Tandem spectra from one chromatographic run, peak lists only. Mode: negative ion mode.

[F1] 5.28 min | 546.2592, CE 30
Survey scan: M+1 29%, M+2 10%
mass/charge,Rel. Int. (%)
59.0137,4
61.9883,100

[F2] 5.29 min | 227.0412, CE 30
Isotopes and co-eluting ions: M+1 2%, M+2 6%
mass/charge,Rel. Int. (%)
59.0138,100
167.0196,3

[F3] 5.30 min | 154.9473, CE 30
mass/charge,Rel. Int. (%)
59.0138,100
154.9472,58

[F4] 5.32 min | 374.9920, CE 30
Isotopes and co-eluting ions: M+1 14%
mass/charge,Rel. Int. (%)
59.0138,31
61.9883,15
174.9923,18
217.0028,100
218.0063,7
274.8806,4
291.0908,11
292.8913,4
314.8738,7
359.1535,11
360.1557,3
374.9901,4

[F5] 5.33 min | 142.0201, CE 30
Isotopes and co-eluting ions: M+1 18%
mass/charge,Rel. Int. (%)
59.0138,100
60.0172,3

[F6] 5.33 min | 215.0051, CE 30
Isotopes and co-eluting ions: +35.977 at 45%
mass/charge,Rel. Int. (%)
59.0138,100
154.9474,16
174.9924,51

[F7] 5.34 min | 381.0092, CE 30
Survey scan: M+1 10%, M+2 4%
mass/charge,Rel. Int. (%)
59.0138,17
61.9883,26
174.9923,12
217.0028,100
218.0062,9
283.2641,9
284.2680,3
297.1521,5

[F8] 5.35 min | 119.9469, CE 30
mass/charge,Rel. Int. (%)
59.0138,8
61.9883,100
93.0345,4

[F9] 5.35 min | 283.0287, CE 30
mass/charge,Rel. Int. (%)
59.0138,55
157.0356,5
200.9448,4
201.0253,100
202.0273,17
202.9872,12
217.0025,3
281.2485,27

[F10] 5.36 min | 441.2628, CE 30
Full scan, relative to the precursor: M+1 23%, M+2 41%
mass/charge,Rel. Int. (%)
59.0138,52
59.0531,4
61.9883,61
68.9954,5
82.9540,7
87.1207,4
91.9165,6
112.9430,4
112.9856,9
174.1894,4
174.9923,11
201.0254,15
202.9874,29
217.0027,100
276.9336,4
292.8920,17
359.0141,14
360.9764,9
370.8698,21

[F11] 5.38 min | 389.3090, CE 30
mass/charge,Rel. Int. (%)
59.0138,100

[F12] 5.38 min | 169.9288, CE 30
mass/charge,Rel. Int. (%)
61.9883,100
82.9541,71
84.9512,76
125.0972,8

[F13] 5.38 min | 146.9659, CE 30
mass/charge,Rel. Int. (%)
61.9883,100

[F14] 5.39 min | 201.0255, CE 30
mass/charge,Rel. Int. (%)
59.0138,100
157.0355,7
159.0149,4
174.9925,4
199.1702,4
201.0253,22

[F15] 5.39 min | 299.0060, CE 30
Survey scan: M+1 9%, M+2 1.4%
mass/charge,Rel. Int. (%)
59.0138,49
174.9923,23
217.0028,100
218.0061,8
297.1528,3

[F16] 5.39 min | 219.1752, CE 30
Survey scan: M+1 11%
mass/charge,Rel. Int. (%)
59.0138,73
60.0171,8
61.9883,4
174.9923,24
175.9957,8
178.9851,4
217.0028,15
219.1752,100

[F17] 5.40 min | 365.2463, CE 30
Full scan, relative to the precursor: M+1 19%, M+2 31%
mass/charge,Rel. Int. (%)
59.0138,29
61.9883,18
68.9955,5
91.9174,5
112.9856,15
200.9440,3
201.0253,38
202.0271,7
202.9875,25
203.0235,5
217.0028,19
232.9241,12
269.2480,6
274.8809,56
275.8808,10
276.8776,7
283.2642,37
284.2686,7
292.8914,100
293.8911,21
294.8886,14
304.9656,5

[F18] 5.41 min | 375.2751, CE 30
mass/charge,Rel. Int. (%)
59.0138,30
61.9883,11
174.9923,18
217.0028,100
218.0061,6
226.9866,9
274.8807,5
291.0909,5
314.8732,7
359.1539,5

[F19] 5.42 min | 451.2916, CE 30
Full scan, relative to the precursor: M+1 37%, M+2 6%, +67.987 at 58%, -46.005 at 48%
mass/charge,Rel. Int. (%)
59.0138,20
61.9883,100
91.9173,5
94.9805,10
121.0299,5
132.9963,6
209.9460,3
270.9263,5
283.2643,12
370.8673,20
371.1755,3
372.2101,3
372.2625,3
390.8568,4
392.8490,17
405.2859,10
406.2888,5

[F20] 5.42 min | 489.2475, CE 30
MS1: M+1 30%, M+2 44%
mass/charge,Rel. Int. (%)
61.9883,5
82.9541,100
84.9511,10

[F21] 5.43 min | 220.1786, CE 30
mass/charge,Rel. Int. (%)
59.0138,100
60.0171,8
61.0181,8
61.9883,19
172.9577,4
174.9922,6
175.9956,4
176.9968,8
178.9852,34
218.0066,4
220.1786,76

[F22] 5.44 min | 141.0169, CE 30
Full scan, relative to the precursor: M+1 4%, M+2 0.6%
mass/charge,Rel. Int. (%)
59.0138,100

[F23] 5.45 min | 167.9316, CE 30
mass/charge,Rel. Int. (%)
61.9883,77
76.9701,23
82.9542,100
84.9512,10
94.9805,10
125.0971,21
149.0094,23
150.9886,12
153.0066,7
166.0508,8
167.9312,3

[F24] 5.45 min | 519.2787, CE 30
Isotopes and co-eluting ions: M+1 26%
mass/charge,Rel. Int. (%)
59.0138,4
61.9883,11
68.9957,38
112.9856,100
154.9470,4

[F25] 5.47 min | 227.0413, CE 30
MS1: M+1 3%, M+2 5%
mass/charge,Rel. Int. (%)
59.0138,100
167.0199,3

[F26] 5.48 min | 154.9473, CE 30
mass/charge,Rel. Int. (%)
59.0138,100
60.0172,3
154.9473,58

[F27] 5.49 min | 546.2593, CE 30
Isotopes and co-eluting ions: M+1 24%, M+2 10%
mass/charge,Rel. Int. (%)
59.0138,5
61.9883,100
154.9468,3

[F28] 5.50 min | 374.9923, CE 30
mass/charge,Rel. Int. (%)
59.0138,33
61.9883,12
174.9923,21
217.0028,100
218.0062,8
274.8813,5
314.8729,7

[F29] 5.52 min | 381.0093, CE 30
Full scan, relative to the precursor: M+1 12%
mass/charge,Rel. Int. (%)
59.0137,15
61.9883,40
174.9925,10
217.0028,100
218.0061,7
283.2648,11
284.2665,4

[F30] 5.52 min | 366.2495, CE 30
mass/charge,Rel. Int. (%)
59.0138,34
61.9882,20
68.9956,7
83.9723,3
112.9857,17
174.9922,7
201.0254,32
202.0270,7
202.9870,29
203.0247,5
217.0031,20
232.9245,16
248.8955,4
269.2487,7
274.8811,64
275.8804,11
276.8795,8
278.7612,4
283.2639,30
284.2683,6
292.8916,100
293.8911,33
294.8898,12
304.9639,5
310.9023,7

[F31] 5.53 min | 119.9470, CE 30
mass/charge,Rel. Int. (%)
59.0138,8
61.9883,100
93.0346,4

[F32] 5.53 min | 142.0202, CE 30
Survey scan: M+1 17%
mass/charge,Rel. Int. (%)
59.0138,100
60.0171,3

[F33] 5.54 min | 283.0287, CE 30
mass/charge,Rel. Int. (%)
59.0138,56
157.0355,3
174.9924,5
200.9453,3
201.0253,100
202.0269,19
202.9873,14
203.0228,5
217.0023,6
281.2488,29

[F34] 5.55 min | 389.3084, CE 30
mass/charge,Rel. Int. (%)
59.0138,100

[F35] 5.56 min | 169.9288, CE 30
mass/charge,Rel. Int. (%)
61.9883,100
82.9541,71
84.9512,71
125.0973,6

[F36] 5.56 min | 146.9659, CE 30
mass/charge,Rel. Int. (%)
61.9883,100

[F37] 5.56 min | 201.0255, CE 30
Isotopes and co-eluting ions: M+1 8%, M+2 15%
mass/charge,Rel. Int. (%)
59.0138,100
157.0355,8
159.0149,5
174.9923,5
199.1699,3
201.0254,20

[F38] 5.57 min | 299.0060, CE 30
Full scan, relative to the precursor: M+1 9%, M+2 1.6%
mass/charge,Rel. Int. (%)
59.0138,46
174.9923,23
217.0028,100
218.0062,9

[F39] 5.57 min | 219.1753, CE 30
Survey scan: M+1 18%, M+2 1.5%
mass/charge,Rel. Int. (%)
59.0138,76
60.0171,8
61.9883,4
174.9923,25
175.9958,8
178.9852,5
217.0029,17
219.1752,100

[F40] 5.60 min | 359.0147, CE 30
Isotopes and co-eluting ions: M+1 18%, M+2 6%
mass/charge,Rel. Int. (%)
59.0138,56
61.9883,18
112.9854,4
174.9921,23
194.9410,4
201.0253,26
202.0274,6
202.9874,16
217.0029,100
218.0062,7
232.9245,9
304.9637,6

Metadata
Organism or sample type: Homo sapiens
Mass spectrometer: Thermo Q Exactive Orbitrap
Study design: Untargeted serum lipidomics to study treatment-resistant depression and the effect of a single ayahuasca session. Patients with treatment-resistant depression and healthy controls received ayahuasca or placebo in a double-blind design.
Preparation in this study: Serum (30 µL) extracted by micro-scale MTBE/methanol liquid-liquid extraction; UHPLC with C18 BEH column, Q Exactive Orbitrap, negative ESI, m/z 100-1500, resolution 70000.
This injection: material: blood serum; treatment: placebo; clinical group: treatment-resistant depression; chromatography: Reversed phase; ACQUITY UPLC BEH C18 (50 x 2.1 mm, 1.7 µm)
Data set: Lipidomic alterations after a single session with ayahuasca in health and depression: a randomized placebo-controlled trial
